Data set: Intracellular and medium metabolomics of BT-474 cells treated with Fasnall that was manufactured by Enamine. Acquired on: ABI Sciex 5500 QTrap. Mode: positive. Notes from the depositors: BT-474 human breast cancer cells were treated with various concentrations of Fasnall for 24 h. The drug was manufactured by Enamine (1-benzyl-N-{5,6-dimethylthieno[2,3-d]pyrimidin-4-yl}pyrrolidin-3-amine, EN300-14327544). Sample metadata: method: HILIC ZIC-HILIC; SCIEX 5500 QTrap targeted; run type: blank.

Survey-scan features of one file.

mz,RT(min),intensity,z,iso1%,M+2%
86.096,3.72,1.9e3,-,-,-
69.070,4.02,1.1e3,-,-,-
86.096,4.09,2.0e3,-,-,-
69.070,4.37,2.6e3,-,-,-
86.096,4.38,3.7e3,-,-,-
69.070,4.96,7.8e2,-,-,-
76.039,6.54,3.8e4,-,-,-
122.027,6.81,8.5e4,-,-,-
90.055,6.99,6.8e4,-,-,-
60.080,10.10,2.6e3,-,-,-
